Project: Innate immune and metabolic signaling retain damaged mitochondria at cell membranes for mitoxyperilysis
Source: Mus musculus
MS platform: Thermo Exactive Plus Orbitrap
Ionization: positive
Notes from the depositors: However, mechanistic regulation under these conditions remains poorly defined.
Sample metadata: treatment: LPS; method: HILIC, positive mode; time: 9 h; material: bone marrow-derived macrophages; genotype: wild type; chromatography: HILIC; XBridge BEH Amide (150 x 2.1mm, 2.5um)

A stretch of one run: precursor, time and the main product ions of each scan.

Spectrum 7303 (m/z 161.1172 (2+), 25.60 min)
(57.070, 5);
(72.081, 7);
(87.044, 100);
(105.070, 35);
(110.050, 5);
(118.967, 26);
(119.019, 35);
(119.086, 26);
(119.967, 35);
(119.971, 7);
(132.287, 5);
(133.065, 76);
(133.101, 27);
(137.030, 8);
(143.086, 5);
(143.127, 5);
(154.964, 5);
(155.965, 8)

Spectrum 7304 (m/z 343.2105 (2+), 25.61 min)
(57.070, 6);
(58.065, 6);
(70.065, 7);
(74.060, 23);
(85.028, 6);
(86.060, 43);
(98.060, 13);
(110.060, 8);
(139.003, 44);
(157.013, 39);
(158.081, 8);
(176.092, 24);
(186.087, 6);
(204.098, 6);
(221.124, 21);
(246.119, 31);
(263.146, 100);
(264.150, 6)

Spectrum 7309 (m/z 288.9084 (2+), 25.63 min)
(53.353, 37);
(54.854, 37);
(56.223, 34);
(57.070, 100);
(58.062, 33);
(69.070, 40);
(71.086, 56);
(71.782, 34);
(74.907, 33);
(76.870, 32);
(88.452, 32);
(197.629, 41);
(199.403, 42);
(213.329, 44);
(229.555, 47);
(231.211, 46);
(240.909, 60);
(241.621, 44)

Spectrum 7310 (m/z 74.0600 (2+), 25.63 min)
(56.050, 15);
(57.034, 24);
(74.060, 100)

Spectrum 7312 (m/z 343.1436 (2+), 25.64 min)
(57.070, 5);
(58.065, 6);
(70.065, 6);
(74.060, 22);
(85.028, 5);
(86.060, 40);
(98.060, 11);
(110.060, 9);
(139.003, 36);
(157.013, 29);
(158.081, 8);
(176.092, 20);
(186.087, 6);
(204.098, 5);
(221.124, 21);
(246.119, 30);
(263.146, 100);
(264.150, 5)

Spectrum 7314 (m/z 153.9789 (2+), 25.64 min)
(68.963, 24);
(70.942, 5);
(86.973, 11);
(88.952, 4);
(109.989, 36);
(128.000, 8);
(130.963, 83);
(148.974, 100);
(153.980, 12);
(171.990, 4)

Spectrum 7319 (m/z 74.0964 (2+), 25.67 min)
(56.050, 7);
(57.034, 10);
(74.096, 100)

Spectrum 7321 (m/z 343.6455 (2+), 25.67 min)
(58.065, 5);
(70.065, 5);
(74.060, 20);
(85.028, 4);
(86.060, 38);
(98.060, 11);
(110.060, 9);
(139.003, 18);
(157.013, 22);
(158.081, 9);
(176.092, 26);
(221.124, 12);
(246.119, 17);
(263.146, 100);
(264.150, 14);
(291.141, 5)

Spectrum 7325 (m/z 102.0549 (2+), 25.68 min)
(56.050, 100);
(57.070, 10);
(58.074, 15);
(60.045, 15);
(60.081, 13);
(74.060, 8);
(84.044, 31);
(102.055, 25)

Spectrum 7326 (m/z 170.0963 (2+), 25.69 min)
(92.049, 8);
(93.057, 7);
(111.092, 4);
(124.087, 2);
(145.967, 1);
(170.096, 100)

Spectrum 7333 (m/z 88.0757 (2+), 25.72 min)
(56.050, 1);
(60.045, 3);
(70.065, 31);
(71.049, 2);
(71.069, 2);
(72.998, 4);
(88.076, 100)

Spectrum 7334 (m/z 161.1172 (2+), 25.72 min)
(57.070, 19);
(72.081, 10);
(81.070, 6);
(87.044, 100);
(101.071, 6);
(105.070, 25);
(118.968, 25);
(119.019, 44);
(119.086, 30);
(119.968, 38);
(119.971, 7);
(133.065, 93);
(133.101, 26);
(137.030, 7);
(144.102, 6);
(154.965, 7);
(155.965, 6);
(173.976, 7)

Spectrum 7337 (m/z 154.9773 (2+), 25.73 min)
(67.054, 25);
(69.961, 12);
(81.070, 6);
(95.086, 5);
(109.065, 7);
(109.101, 14);
(113.951, 5);
(131.961, 89);
(149.972, 100);
(167.983, 7)

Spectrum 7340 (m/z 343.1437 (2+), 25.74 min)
(70.065, 4);
(74.060, 19);
(85.028, 4);
(86.060, 32);
(98.060, 10);
(110.060, 7);
(139.003, 15);
(140.071, 4);
(157.013, 16);
(158.081, 8);
(176.092, 25);
(221.124, 11);
(246.119, 17);
(263.146, 100);
(264.150, 5);
(291.141, 5)

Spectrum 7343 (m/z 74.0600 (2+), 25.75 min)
(56.050, 20);
(57.034, 23);
(74.060, 100)

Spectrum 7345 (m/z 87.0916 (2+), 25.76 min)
(59.049, 6);
(59.061, 4);
(70.065, 62);
(72.937, 3);
(87.092, 100)

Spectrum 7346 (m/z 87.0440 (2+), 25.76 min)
(59.049, 9);
(59.061, 7);
(70.065, 100);
(87.044, 52)

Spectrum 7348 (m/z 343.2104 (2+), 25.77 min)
(58.065, 6);
(70.065, 6);
(74.060, 21);
(85.028, 5);
(86.060, 39);
(98.060, 11);
(110.060, 8);
(139.003, 18);
(140.071, 4);
(157.013, 13);
(158.081, 8);
(176.092, 21);
(186.087, 5);
(204.098, 7);
(221.124, 20);
(246.119, 29);
(263.146, 100);
(264.150, 5)

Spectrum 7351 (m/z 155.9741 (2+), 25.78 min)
(70.958, 32);
(72.937, 8);
(88.968, 8);
(90.948, 4);
(111.984, 37);
(129.995, 8);
(132.958, 100);
(150.969, 79);
(155.974, 9);
(173.985, 5)

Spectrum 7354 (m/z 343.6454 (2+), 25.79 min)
(58.065, 5);
(70.065, 4);
(74.060, 21);
(85.028, 5);
(86.060, 37);
(98.060, 11);
(110.060, 8);
(139.003, 10);
(140.071, 5);
(157.013, 12);
(158.081, 9);
(176.092, 26);
(221.124, 13);
(246.119, 19);
(263.146, 100);
(264.150, 13);
(291.141, 5)

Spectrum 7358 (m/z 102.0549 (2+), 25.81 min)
(56.050, 100);
(57.070, 12);
(58.074, 12);
(60.045, 16);
(60.081, 12);
(74.060, 5);
(84.044, 30);
(102.055, 20)

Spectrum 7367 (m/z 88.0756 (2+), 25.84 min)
(60.045, 4);
(70.065, 34);
(71.049, 2);
(72.998, 4);
(88.076, 100)

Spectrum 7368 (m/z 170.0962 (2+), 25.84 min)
(70.065, 1);
(91.622, 1);
(92.049, 9);
(93.057, 7);
(111.092, 5);
(124.087, 1);
(145.967, 1);
(153.070, 1);
(163.977, 2);
(170.096, 100)

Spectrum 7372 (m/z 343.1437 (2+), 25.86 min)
(74.060, 17);
(86.060, 32);
(98.060, 10);
(110.060, 6);
(139.003, 10);
(140.071, 5);
(157.013, 10);
(158.081, 8);
(176.092, 24);
(221.124, 11);
(246.119, 17);
(263.146, 100);
(264.150, 5);
(291.141, 5)

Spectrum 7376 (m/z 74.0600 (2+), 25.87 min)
(56.050, 17);
(57.034, 21);
(74.060, 100)

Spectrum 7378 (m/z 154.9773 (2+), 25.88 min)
(55.055, 4);
(67.054, 25);
(69.961, 9);
(81.070, 7);
(95.086, 6);
(109.065, 6);
(109.101, 15);
(131.961, 82);
(149.972, 100);
(154.977, 4);
(167.983, 7)

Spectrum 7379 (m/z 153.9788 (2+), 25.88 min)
(68.963, 31);
(70.942, 9);
(86.973, 14);
(88.952, 4);
(94.967, 4);
(109.989, 39);
(128.000, 11);
(130.963, 98);
(148.974, 100);
(153.980, 10)

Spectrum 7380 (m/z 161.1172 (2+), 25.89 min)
(57.070, 19);
(59.061, 8);
(72.081, 15);
(81.070, 5);
(87.044, 100);
(91.054, 6);
(96.995, 6);
(105.070, 35);
(118.967, 27);
(119.019, 41);
(119.086, 28);
(119.968, 40);
(133.065, 70);
(133.101, 21);
(137.030, 7);
(143.086, 8);
(144.102, 9);
(155.965, 10)

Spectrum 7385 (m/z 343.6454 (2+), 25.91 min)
(70.065, 5);
(74.060, 21);
(85.028, 5);
(86.060, 38);
(98.060, 11);
(110.060, 9);
(139.003, 8);
(140.071, 5);
(157.013, 10);
(158.081, 9);
(176.092, 28);
(186.087, 4);
(221.124, 13);
(246.119, 20);
(263.146, 100);
(264.150, 14);
(291.141, 4)

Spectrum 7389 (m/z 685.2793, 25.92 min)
(176.092, 20);
(186.087, 6);
(204.098, 4);
(221.124, 21);
(246.119, 30);
(263.146, 100)

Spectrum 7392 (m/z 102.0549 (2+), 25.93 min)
(56.050, 100);
(57.070, 11);
(58.074, 13);
(60.045, 16);
(60.081, 12);
(74.060, 8);
(84.044, 29);
(102.055, 23)

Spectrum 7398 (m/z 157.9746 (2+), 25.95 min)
(57.935, 8);
(75.945, 5);
(93.956, 7);
(98.975, 25);
(116.972, 100);
(116.986, 20);
(131.995, 9);
(134.959, 10);
(134.996, 11);
(152.969, 38);
(170.980, 6);
(175.985, 4)

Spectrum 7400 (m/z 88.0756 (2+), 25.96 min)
(60.045, 3);
(70.065, 33);
(71.049, 3);
(71.069, 1);
(72.998, 3);
(88.076, 100)

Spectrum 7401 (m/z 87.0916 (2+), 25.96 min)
(59.049, 7);
(59.061, 5);
(70.065, 67);
(87.092, 100)

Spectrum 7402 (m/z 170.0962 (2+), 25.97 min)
(70.065, 1);
(92.049, 8);
(93.057, 8);
(111.092, 5);
(124.087, 2);
(170.096, 100)

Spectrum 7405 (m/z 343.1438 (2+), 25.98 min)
(58.065, 4);
(70.065, 5);
(74.060, 19);
(85.028, 5);
(86.060, 36);
(98.060, 9);
(110.060, 8);
(139.003, 9);
(140.071, 4);
(157.013, 7);
(158.081, 10);
(176.092, 26);
(221.124, 12);
(246.119, 19);
(263.146, 100);
(264.150, 5);
(291.141, 5)

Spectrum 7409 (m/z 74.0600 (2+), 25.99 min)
(56.050, 15);
(57.034, 22);
(74.060, 100)

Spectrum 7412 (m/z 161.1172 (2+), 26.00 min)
(55.055, 5);
(57.070, 9);
(59.049, 5);
(59.061, 5);
(72.081, 17);
(87.044, 100);
(89.810, 4);
(91.054, 5);
(105.070, 33);
(118.967, 16);
(119.019, 41);
(119.086, 17);
(119.968, 28);
(119.971, 16);
(133.065, 76);
(133.101, 21);
(137.030, 5);
(155.965, 5)

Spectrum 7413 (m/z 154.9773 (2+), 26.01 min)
(55.055, 5);
(67.054, 27);
(69.961, 11);
(81.070, 7);
(95.086, 5);
(109.065, 7);
(109.101, 16);
(131.961, 82);
(149.972, 100);
(167.983, 7)

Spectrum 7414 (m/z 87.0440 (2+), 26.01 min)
(59.049, 8);
(59.061, 8);
(70.065, 100);
(87.044, 51)

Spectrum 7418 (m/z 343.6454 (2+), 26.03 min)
(70.065, 5);
(74.060, 20);
(85.028, 5);
(86.060, 38);
(98.060, 11);
(110.060, 9);
(139.003, 11);
(157.013, 12);
(158.081, 9);
(176.092, 27);
(221.124, 13);
(246.119, 19);
(263.146, 100);
(264.150, 14);
(291.141, 5)

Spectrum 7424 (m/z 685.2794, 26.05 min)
(176.092, 19);
(186.088, 6);
(221.124, 18);
(246.119, 27);
(263.146, 100)

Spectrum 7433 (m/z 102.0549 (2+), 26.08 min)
(56.050, 100);
(57.070, 15);
(58.065, 4);
(58.074, 18);
(60.045, 18);
(60.081, 17);
(74.060, 9);
(84.044, 36);
(102.055, 26)

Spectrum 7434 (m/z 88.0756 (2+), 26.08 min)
(60.045, 3);
(70.065, 30);
(71.049, 2);
(71.069, 1);
(72.998, 4);
(88.076, 100)

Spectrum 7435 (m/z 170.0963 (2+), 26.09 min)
(92.049, 8);
(93.057, 7);
(111.092, 4);
(145.967, 1);
(163.977, 1);
(170.096, 100)

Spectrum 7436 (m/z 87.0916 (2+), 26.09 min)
(59.049, 7);
(59.061, 5);
(70.065, 58);
(72.937, 4);
(87.092, 100);
(90.948, 4)

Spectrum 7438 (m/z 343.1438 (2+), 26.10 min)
(70.065, 4);
(74.060, 18);
(85.028, 4);
(86.060, 34);
(98.060, 10);
(110.060, 7);
(139.003, 9);
(157.013, 9);
(158.081, 9);
(176.092, 26);
(221.124, 12);
(246.119, 18);
(263.146, 100);
(264.150, 5);
(291.141, 5)

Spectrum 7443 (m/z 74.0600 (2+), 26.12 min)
(56.050, 16);
(57.034, 26);
(74.060, 100)

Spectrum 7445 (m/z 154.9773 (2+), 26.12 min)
(67.054, 17);
(69.961, 11);
(81.070, 5);
(109.065, 5);
(109.101, 10);
(131.961, 85);
(149.972, 100);
(167.983, 6)

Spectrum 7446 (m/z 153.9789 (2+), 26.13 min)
(68.963, 25);
(70.942, 7);
(86.973, 10);
(88.952, 6);
(109.989, 32);
(128.000, 11);
(130.963, 73);
(148.974, 100);
(153.979, 10);
(171.990, 7)

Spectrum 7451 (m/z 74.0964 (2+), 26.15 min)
(56.050, 7);
(57.034, 9);
(74.096, 100)

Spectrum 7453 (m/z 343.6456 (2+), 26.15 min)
(58.065, 5);
(70.065, 5);
(74.060, 20);
(85.028, 4);
(86.060, 39);
(98.060, 12);
(110.060, 9);
(139.003, 9);
(140.071, 5);
(157.013, 11);
(158.081, 9);
(176.092, 30);
(186.087, 4);
(221.124, 14);
(246.119, 19);
(263.146, 100);
(264.150, 16);
(291.141, 5)

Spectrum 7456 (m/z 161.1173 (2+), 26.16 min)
(57.070, 9);
(59.931, 6);
(72.081, 7);
(87.044, 100);
(91.054, 6);
(91.623, 5);
(105.070, 30);
(118.967, 32);
(119.019, 30);
(119.086, 26);
(119.967, 39);
(119.971, 8);
(133.065, 79);
(133.101, 22);
(137.030, 8);
(143.086, 6);
(154.965, 6);
(155.965, 14)

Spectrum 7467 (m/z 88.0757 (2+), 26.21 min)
(60.045, 3);
(70.065, 34);
(71.049, 2);
(71.069, 1);
(72.998, 3);
(88.076, 100)

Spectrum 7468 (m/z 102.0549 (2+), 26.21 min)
(56.050, 100);
(57.070, 12);
(58.074, 15);
(60.045, 17);
(60.081, 14);
(74.060, 6);
(84.044, 30);
(102.055, 22)

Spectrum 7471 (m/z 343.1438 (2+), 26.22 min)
(58.065, 5);
(70.065, 4);
(74.060, 18);
(85.028, 4);
(86.060, 33);
(98.060, 9);
(110.060, 8);
(139.003, 10);
(157.013, 9);
(158.081, 7);
(176.092, 26);
(221.124, 12);
(246.119, 17);
(263.146, 100);
(264.150, 5);
(291.141, 5);
(510.197, 4)

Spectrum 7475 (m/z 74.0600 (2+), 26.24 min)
(56.050, 16);
(57.034, 22);
(74.060, 100)

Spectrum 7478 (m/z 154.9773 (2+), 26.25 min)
(67.054, 20);
(69.961, 10);
(81.070, 6);
(95.086, 5);
(109.065, 5);
(109.101, 12);
(131.961, 83);
(149.972, 100);
(167.983, 6)

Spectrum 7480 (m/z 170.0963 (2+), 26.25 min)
(70.065, 1);
(92.049, 8);
(93.057, 8);
(111.092, 5);
(124.087, 1);
(170.096, 100)

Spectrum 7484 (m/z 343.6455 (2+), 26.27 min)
(70.065, 5);
(74.060, 19);
(85.028, 5);
(86.060, 36);
(98.060, 11);
(110.060, 8);
(139.003, 9);
(157.013, 12);
(158.081, 9);
(176.092, 27);
(221.124, 13);
(246.119, 19);
(263.146, 100);
(264.150, 15);
(291.141, 4)

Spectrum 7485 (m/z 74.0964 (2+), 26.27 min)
(56.050, 6);
(57.034, 9);
(74.096, 100)

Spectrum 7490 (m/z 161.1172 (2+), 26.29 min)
(57.070, 21);
(59.061, 5);
(60.045, 5);
(60.931, 4);
(72.081, 5);
(87.044, 100);
(91.054, 7);
(105.070, 31);
(117.070, 7);
(118.968, 23);
(119.019, 33);
(119.086, 27);
(119.968, 39);
(133.065, 80);
(133.101, 20);
(137.030, 9);
(155.965, 4);
(173.975, 4)

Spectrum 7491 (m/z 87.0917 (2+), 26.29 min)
(59.049, 7);
(59.061, 3);
(70.065, 68);
(87.092, 100)

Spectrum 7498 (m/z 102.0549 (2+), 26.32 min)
(56.050, 100);
(57.070, 13);
(58.074, 13);
(60.045, 18);
(60.081, 14);
(74.060, 8);
(84.044, 33);
(102.055, 23)

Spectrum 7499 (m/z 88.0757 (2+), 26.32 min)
(60.045, 2);
(70.065, 31);
(71.049, 2);
(71.069, 1);
(72.998, 4);
(88.076, 100)

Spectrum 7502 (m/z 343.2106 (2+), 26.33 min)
(58.065, 5);
(70.065, 7);
(74.060, 20);
(85.028, 5);
(86.060, 40);
(98.060, 11);
(110.060, 8);
(139.003, 15);
(140.071, 4);
(157.013, 8);
(158.081, 8);
(176.092, 21);
(186.087, 5);
(204.098, 5);
(221.124, 21);
(246.119, 28);
(263.146, 100);
(264.151, 6)

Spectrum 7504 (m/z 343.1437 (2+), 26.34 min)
(74.060, 17);
(85.028, 4);
(86.060, 33);
(98.060, 9);
(110.060, 8);
(139.003, 11);
(157.013, 9);
(158.081, 9);
(176.092, 27);
(221.124, 13);
(246.119, 17);
(263.146, 100);
(264.150, 5);
(291.141, 5);
(510.198, 4)

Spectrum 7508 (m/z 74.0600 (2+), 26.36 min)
(56.050, 17);
(57.034, 23);
(74.060, 100)

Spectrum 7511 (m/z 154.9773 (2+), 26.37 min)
(55.055, 4);
(67.054, 18);
(69.961, 11);
(81.070, 6);
(109.065, 5);
(109.101, 12);
(131.961, 86);
(149.972, 100);
(154.977, 5);
(167.982, 6)

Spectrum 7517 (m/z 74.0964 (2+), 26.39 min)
(56.050, 6);
(57.034, 10);
(74.096, 100)

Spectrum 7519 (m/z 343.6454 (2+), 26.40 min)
(58.065, 4);
(70.065, 5);
(74.060, 21);
(85.028, 5);
(86.060, 39);
(98.060, 11);
(110.060, 8);
(139.003, 10);
(140.071, 4);
(157.013, 13);
(158.081, 9);
(176.092, 28);
(221.124, 13);
(246.119, 21);
(263.146, 100);
(264.150, 15);
(291.141, 5)

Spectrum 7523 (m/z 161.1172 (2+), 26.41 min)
(57.070, 19);
(59.061, 4);
(72.081, 9);
(87.044, 100);
(96.995, 7);
(105.070, 25);
(118.967, 16);
(119.019, 32);
(119.086, 22);
(119.967, 35);
(119.971, 6);
(133.065, 74);
(133.101, 26);
(137.029, 4);
(143.086, 7);
(144.102, 5);
(154.965, 5);
(155.965, 6)

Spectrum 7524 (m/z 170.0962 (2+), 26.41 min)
(70.065, 1);
(92.049, 9);
(93.057, 8);
(111.092, 5);
(124.006, 1);
(124.087, 1);
(170.096, 100)

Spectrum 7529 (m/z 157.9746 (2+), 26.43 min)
(57.935, 8);
(75.945, 5);
(93.956, 6);
(98.975, 29);
(116.972, 100);
(116.986, 22);
(131.995, 9);
(134.959, 11);
(134.996, 10);
(152.969, 38);
(170.980, 5);
(175.985, 4)
